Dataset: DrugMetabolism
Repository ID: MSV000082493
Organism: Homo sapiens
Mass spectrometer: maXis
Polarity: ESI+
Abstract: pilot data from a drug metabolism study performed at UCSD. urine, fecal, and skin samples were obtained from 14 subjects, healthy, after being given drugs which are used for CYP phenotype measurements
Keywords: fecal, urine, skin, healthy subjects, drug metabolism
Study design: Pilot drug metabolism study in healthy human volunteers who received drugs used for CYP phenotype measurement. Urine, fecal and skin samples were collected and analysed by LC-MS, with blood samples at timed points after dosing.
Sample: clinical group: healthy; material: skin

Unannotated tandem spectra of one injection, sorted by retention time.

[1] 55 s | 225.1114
small (≤ 15 %):
222.099 216.114 197.085 194.091 189.130 188.126 187.908 183.086 178.038 174.078 170.115 169.086 160.025 142.015 123.080 102.048 76.071
large (> 15 %):
225.112

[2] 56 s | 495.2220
small (≤ 15 %):
451.228 356.138 347.153 319.149 294.123 245.079 225.109 206.132 160.028
large (> 15 %):
450.217 449.214 375.159 374.147 308.103 290.091 280.100 262.094 244.084

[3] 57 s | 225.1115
small (≤ 15 %):
216.103 214.077 207.139 206.135 204.092 197.077 192.942 188.126 183.073 178.039 170.114 160.081 160.028 142.017 123.093 102.056 76.070
large (> 15 %):
225.111

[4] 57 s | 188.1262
small (≤ 15 %):
181.951 181.897 170.105 163.944 126.086 117.951 105.931 102.053
large (> 15 %):
188.126

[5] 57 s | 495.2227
small (≤ 15 %):
495.220 451.226 392.163 375.156 319.162 291.097 280.107 228.132 206.139 160.026
large (> 15 %):
450.221 449.217 374.149 308.097 290.090 263.103 262.094 244.085

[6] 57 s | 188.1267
small (≤ 15 %):
177.974 175.073 170.123 164.945 163.939 153.954 150.966 132.061 131.001 128.948 126.080 123.074 86.051 84.040 76.071
large (> 15 %):
188.125 181.950 135.940

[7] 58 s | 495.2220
small (≤ 15 %):
375.157 347.147 319.158 292.127 291.081 281.116 263.108 262.052 232.087 225.107 142.014
large (> 15 %):
450.224 449.219 374.149 308.098 290.092 262.094 244.087

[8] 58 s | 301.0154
small (≤ 15 %):
288.049 284.086 278.030 258.250 251.155 233.108 225.102 224.138 222.059 220.059 204.033 186.089 181.054 169.064 85.096
large (> 15 %):
301.013 223.055 221.057

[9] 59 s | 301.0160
small (≤ 15 %):
301.018 299.080 272.048 247.110 235.028 222.061 219.065 211.040 209.065 206.037 204.030 192.984 186.087 185.075 158.081 157.081
large (> 15 %):
223.056 221.058

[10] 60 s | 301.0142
small (≤ 15 %):
299.171 283.022 247.054 227.030 223.057 219.039 205.031 204.034 187.089 187.065 187.024 185.077 169.068
large (> 15 %):
301.015 222.059 221.058 186.089 157.084

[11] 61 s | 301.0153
small (≤ 15 %):
301.017 299.145 283.080 268.102 256.155 230.056 227.029 223.061 209.021 204.031 200.008 157.082 157.035 122.061
large (> 15 %):
222.062 221.057 186.087 185.082

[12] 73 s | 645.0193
large (> 15 %):
643.039 596.096 584.170 558.975 538.540 485.815 431.978 426.834 426.054 405.227 400.009 379.072 371.105 337.102 332.061 309.030 197.011 149.051

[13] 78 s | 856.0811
small (≤ 15 %):
755.952 683.941 645.007 643.930 623.077 622.021 595.167 584.846 550.439 518.927 385.447 358.914 235.118 234.080
large (> 15 %):
644.012 236.058 235.058 233.080

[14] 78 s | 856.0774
small (≤ 15 %):
817.885 696.252 661.435 644.061 634.844 578.377 572.415 542.995 441.913 337.120 253.036 234.084 232.048 140.065
large (> 15 %):
645.036 644.009 235.058 233.079

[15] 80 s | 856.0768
small (≤ 15 %):
713.415 645.020 631.399 626.939 624.375 622.020 590.484 576.083 389.035 369.138 337.111 240.124 236.031 235.092 234.084
large (> 15 %):
644.010 235.053 233.075

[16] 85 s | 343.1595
small (≤ 15 %):
341.251 313.209 286.968 285.062 280.875 256.971 251.083 250.815 249.074 243.052 182.987 178.969 164.080 106.030
large (> 15 %):
163.074 105.027

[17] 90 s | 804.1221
small (≤ 15 %):
776.505 720.568 657.052 622.031 609.857 552.951 544.413 542.919 515.980 488.890 448.972 324.076 308.789 228.971 184.107 165.094
large (> 15 %):
644.004 183.099

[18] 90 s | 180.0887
small (≤ 15 %):
175.982 166.052 163.933 162.076 161.054 151.071 143.104 140.952 139.963 129.980 116.065 114.097 105.027 95.056
large (> 15 %):
180.090 171.083 125.094

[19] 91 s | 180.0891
small (≤ 15 %):
171.051 165.087 164.987 162.076 161.061 153.063 151.051 148.037 146.032 144.055 143.106 135.042 127.046 125.094 118.050 107.081
large (> 15 %):
180.090 171.084

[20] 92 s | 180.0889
small (≤ 15 %):
171.200 166.057 162.075 161.060 159.025 151.066 145.018 143.102 142.061 140.954 125.090 124.987 109.036 107.084 105.030 83.080
large (> 15 %):
180.090 171.083

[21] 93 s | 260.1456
small (≤ 15 %):
250.026 243.004 223.020 217.076 215.034 188.988 178.093 175.971 159.016 84.039
large (> 15 %):
245.123 243.024 199.063 180.089 171.085 162.089 143.104 86.093

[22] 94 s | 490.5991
large (> 15 %):
487.549 469.043 445.197 417.473 412.065 411.047 359.175 344.060 331.237 324.015 259.088 235.083 217.073 205.022 180.092 171.085 143.102 128.983

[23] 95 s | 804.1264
small (≤ 15 %):
756.908 675.874 671.012 658.006 645.018 644.008 616.442 614.895 600.911 595.527 593.416 538.917 452.988 447.018 287.916 207.025
large (> 15 %):
184.100 183.098

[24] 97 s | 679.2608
small (≤ 15 %):
644.939 644.017 614.964 540.895 522.608 515.187 510.870 467.912 413.065 339.118 338.256 338.117 316.973 269.103 268.997
large (> 15 %):
366.140 365.135 337.104

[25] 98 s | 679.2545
small (≤ 15 %):
586.833 542.383 536.023 529.025 483.747 459.530 429.981 410.836 377.868 367.147 366.147 365.091 339.111 338.094 337.048 299.018
large (> 15 %):
365.136 337.104

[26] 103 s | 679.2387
small (≤ 15 %):
633.994 621.704 615.653 600.446 581.081 566.929 537.513 528.629 522.941 505.155 440.259 337.190 329.800 245.846
large (> 15 %):
366.134 365.136 338.112 337.102

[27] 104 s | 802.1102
small (≤ 15 %):
719.075 711.018 693.388 645.044 639.476 601.211 598.257 579.350 555.870 505.164 416.919 411.099 314.125 184.100 182.087
large (> 15 %):
644.011 183.097 181.082

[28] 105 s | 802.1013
small (≤ 15 %):
789.898 729.948 716.974 709.945 705.983 665.701 645.004 627.934 622.029 489.406 366.148 341.038 338.110 319.725 182.083
large (> 15 %):
644.004 183.097 181.082

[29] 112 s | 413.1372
large (> 15 %):
395.065 375.177 372.064 369.040 366.120 359.245 323.075 282.179 248.908 247.088 243.142 233.076 225.113 225.044 223.984 216.970 189.047 101.069

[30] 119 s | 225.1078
small (≤ 15 %):
214.983 208.135 199.064 189.020 184.965 182.951 164.057 161.990 154.046 149.011 119.087 115.975 83.067
large (> 15 %):
225.110

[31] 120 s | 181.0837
small (≤ 15 %):
178.995 177.979 174.050 165.090 165.054 164.989 164.070 163.075 159.963 157.972 148.959 141.963 137.056 110.958 107.084 97.961
large (> 15 %):
181.082

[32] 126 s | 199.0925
small (≤ 15 %):
194.003 183.101 181.108 174.970 166.060 154.092 153.958 153.093 139.116 130.958 121.061 99.036 97.062 95.080 85.061 83.043
large (> 15 %):
199.092 181.084

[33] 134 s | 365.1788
small (≤ 15 %):
359.215 351.114 349.165 348.171 346.184 321.124 317.048 307.155 271.058 268.014 255.103 243.096 233.073 209.051 167.055 124.072
large (> 15 %):
365.179 347.169

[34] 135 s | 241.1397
small (≤ 15 %):
235.082 235.054 224.127 223.907 222.044 218.047 211.047 210.037 199.024 185.077 183.009 181.045 153.057 135.085 111.077 107.076 99.037
large (> 15 %):
241.139

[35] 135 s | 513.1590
small (≤ 15 %):
446.122 427.076 412.136 409.034 385.090 379.996 348.088 341.090 338.105 322.135 320.059 266.069 215.030 171.027 149.060 139.038
large (> 15 %):
513.156 241.143

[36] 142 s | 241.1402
small (≤ 15 %):
239.132 238.091 223.149 223.131 207.139 205.123 197.078 193.001 183.095 178.051 169.072 167.104 162.964 117.068 86.094 81.029
large (> 15 %):
241.141 126.052

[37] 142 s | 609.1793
small (≤ 15 %):
607.617 605.168 496.075 457.081 409.182 403.076 366.130 365.132 337.105 309.132 307.081 297.128 295.149 287.072 227.092 205.048
large (> 15 %):
609.181 606.229

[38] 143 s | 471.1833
small (≤ 15 %):
469.207 469.160 468.240 451.108 441.171 425.150 401.127 307.112 259.074 253.138 252.130 251.125 241.139 237.112 234.089 203.035 124.040
large (> 15 %):
471.184

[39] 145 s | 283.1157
small (≤ 15 %):
281.105 266.010 261.068 259.058 259.028 251.061 249.139 240.127 222.112 204.094 185.021 177.079 168.996 165.040 135.080
large (> 15 %):
283.117 281.137 265.141

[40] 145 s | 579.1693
small (≤ 15 %):
577.187 451.093 446.060 412.663 396.091 370.097 365.124 272.150 271.031 265.106 249.093 235.098 214.060
large (> 15 %):
579.170 366.139 338.105 337.108 267.159

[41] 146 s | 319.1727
small (≤ 15 %):
317.114 307.077 302.166 283.023 276.183 276.085 271.027 254.121 208.144 195.054 184.129 183.054 130.999 130.045 115.038 105.066
large (> 15 %):
319.173 181.048

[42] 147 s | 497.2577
small (≤ 15 %):
488.177 456.288 453.202 337.109 337.091 335.081 311.278 281.134 271.026 263.045 251.057 249.074 219.101 181.047 86.090
large (> 15 %):
497.259 479.243 283.155

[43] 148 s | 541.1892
small (≤ 15 %):
539.178 482.167 479.244 479.192 458.057 422.123 347.149 337.090 315.117 297.170 284.152 282.141 279.111 267.119 227.104
large (> 15 %):
541.195 283.150 281.135

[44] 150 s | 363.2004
small (≤ 15 %):
355.103 315.091 310.183 309.187 296.078 292.089 267.028 263.139 245.076 243.097 229.069 209.074 192.989 189.039 184.113 153.056 116.112
large (> 15 %):
363.199

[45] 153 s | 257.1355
small (≤ 15 %):
245.066 239.089 238.181 231.052 225.085 213.078 213.045 210.149 197.116 197.083 181.085 169.069 163.077 133.098 125.096 97.060 85.056
large (> 15 %):
257.136

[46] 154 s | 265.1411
small (≤ 15 %):
249.110 247.115 223.097 213.123 213.029 208.103 204.051 199.064 187.082 183.121 163.072 161.059 138.092 134.096 122.070 105.033
large (> 15 %):
265.139 207.100

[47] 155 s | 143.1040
small (≤ 15 %):
121.021 109.063 107.082 83.080 83.044 81.060 80.054
large (> 15 %):
143.107 125.092 97.097

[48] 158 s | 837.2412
small (≤ 15 %):
805.701 729.325 576.210 575.205 572.710 370.103 288.021 286.024 269.134 267.121 251.127 250.115 249.112 158.005 157.015 156.009
large (> 15 %):
287.018 285.021

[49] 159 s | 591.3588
small (≤ 15 %):
485.301 371.224 337.098 293.143 281.137 265.161 221.132 181.046 139.034 90.058
large (> 15 %):
591.365 335.147 309.189 307.151 291.120 177.110 133.084 89.056

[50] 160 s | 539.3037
small (≤ 15 %):
537.177 490.720 454.116 451.084 438.085 344.106 339.119 337.107 324.122 297.167 293.137 283.151 281.139 205.102 187.087 181.047
large (> 15 %):
539.302 537.288

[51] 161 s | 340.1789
small (≤ 15 %):
338.207 338.174 337.103 332.263 321.156 316.171 309.111 298.291 267.152 263.082 225.115 213.014 163.074 143.114 111.038 89.055
large (> 15 %):
340.179 338.107

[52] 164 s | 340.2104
small (≤ 15 %):
265.106 262.986 257.085 221.131 210.100 207.101 199.123
large (> 15 %):
338.106 201.032 190.100 163.070 155.094 133.082 124.076 102.064 89.054 87.039 80.049

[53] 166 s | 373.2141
small (≤ 15 %):
371.191 371.131 307.133 268.101 255.039 240.116 211.162 195.098
large (> 15 %):
221.137 210.116 188.102 177.109 175.092 166.089 144.074 133.082 90.057 89.055

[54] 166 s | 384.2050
small (≤ 15 %):
382.232 382.198 381.695 381.182 346.151 306.173 303.086 289.988 267.117 233.072 229.989 166.091 147.031 138.061 133.084 95.047 89.057
large (> 15 %):
384.205

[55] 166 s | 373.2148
small (≤ 15 %):
371.199 268.095 212.171 191.141 188.100 177.109 149.056 133.079 121.100 119.082 109.097
large (> 15 %):
211.168 193.156 175.146 166.088 135.116 133.098 89.054

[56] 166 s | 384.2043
small (≤ 15 %):
382.203 381.697 366.229 350.177 326.992 280.235 241.069 231.027 223.125 223.026 210.116 183.096 177.108 155.094 133.083 119.042 89.055
large (> 15 %):
384.205

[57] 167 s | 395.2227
small (≤ 15 %):
393.263 393.224 377.198 305.159 283.178 265.171 243.151 221.140
large (> 15 %):
393.185 263.080 210.120 188.103 177.113 175.092 166.086 144.074 133.082 89.055

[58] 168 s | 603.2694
small (≤ 15 %):
456.192 434.177 433.172 419.164 417.171 264.086 246.073 245.070 227.058
large (> 15 %):
416.168 415.164 263.081

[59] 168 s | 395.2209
small (≤ 15 %):
393.105 287.137 283.169 271.114 263.081 245.074 207.797 178.112 177.100 151.052 122.059
large (> 15 %):
393.187 211.093 188.104 166.086 144.070 133.081 89.055

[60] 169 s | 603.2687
small (≤ 15 %):
459.120 433.176 417.229 417.170 413.161 365.191 365.136 353.108 341.156 307.153 291.156 291.119 263.080 245.069 228.065 227.061
large (> 15 %):
416.169 415.166

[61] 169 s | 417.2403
small (≤ 15 %):
417.235 415.100 281.087
large (> 15 %):
415.166 401.163 263.078 245.069 232.130 227.057 221.139 210.114 188.102 177.109 166.090 155.096 144.075 133.082 89.056

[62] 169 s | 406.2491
small (≤ 15 %):
403.209 219.103 199.122 159.098 117.086 107.080 107.065 90.057 87.040 80.051
large (> 15 %):
221.136 177.111 155.098 146.091 133.083 124.078 102.062 89.055

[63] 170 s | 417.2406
small (≤ 15 %):
417.239 415.230 391.166 267.103 265.101 205.090 183.039 150.062
large (> 15 %):
415.165 263.068 245.066 232.129 188.102 177.113 166.087 144.075 133.083 89.053

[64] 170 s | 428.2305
small (≤ 15 %):
426.231 425.727 425.213 277.095 268.095 245.083 232.130 221.138 188.104 177.109 166.099 144.075 133.083 120.074 107.064 102.065 89.054
large (> 15 %):
428.230

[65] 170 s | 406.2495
small (≤ 15 %):
397.174 337.137 282.136 253.131 233.070 193.048 173.101 117.089 80.049
large (> 15 %):
221.133 177.109 155.096 146.093 133.083 124.077 102.064 89.055 87.038

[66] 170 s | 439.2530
small (≤ 15 %):
417.230 276.158 254.142 199.125 178.112 134.086 131.068
large (> 15 %):
439.258 437.247 232.131 221.138 210.117 188.101 177.110 166.089 144.075 133.083 89.055

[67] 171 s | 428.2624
small (≤ 15 %):
426.229 425.715 265.158 203.128 164.105 134.086 111.070 87.041
large (> 15 %):
221.136 199.122 177.110 155.097 146.091 133.083 124.079 102.063 89.055 80.050

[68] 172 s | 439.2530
small (≤ 15 %):
437.214 325.131 265.159 231.108 201.110 199.126 181.049 159.081 87.040
large (> 15 %):
437.252 232.133 210.113 188.102 177.110 166.088 144.074 133.083 89.054

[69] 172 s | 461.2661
small (≤ 15 %):
461.272 458.227 283.170 276.154 265.166 254.144 199.129 155.098 134.086
large (> 15 %):
232.127 221.137 210.115 188.102 177.110 166.089 144.075 133.082 89.055

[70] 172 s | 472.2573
small (≤ 15 %):
470.251 469.749 469.250 461.774 461.268 441.754 283.053 265.136 254.146 233.077 232.132 210.111 188.103 177.108 166.089 133.084 89.054
large (> 15 %):
472.257

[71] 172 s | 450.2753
small (≤ 15 %):
266.133 265.166 178.112 168.111 166.089 155.095 146.092 117.086 111.070 102.063 87.037 80.050
large (> 15 %):
221.140 199.125 177.111 133.083 124.075 89.055

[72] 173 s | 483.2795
small (≤ 15 %):
483.273 481.273 283.169 276.159 265.167 199.122 124.076 87.039
large (> 15 %):
254.142 232.128 221.138 210.115 188.101 177.110 166.088 144.074 133.083 89.054

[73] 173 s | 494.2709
small (≤ 15 %):
492.262 491.764 491.261 483.785 483.281 295.080 283.149 210.116 188.103 185.080 177.110 175.095 166.084 151.036 144.074 133.084 89.055
large (> 15 %):
494.270

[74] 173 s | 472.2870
small (≤ 15 %):
469.762 469.251 239.151 199.124 188.100 146.091 144.072 134.087 111.065 87.038 80.049
large (> 15 %):
221.137 177.111 155.097 133.084 124.077 102.064 89.056
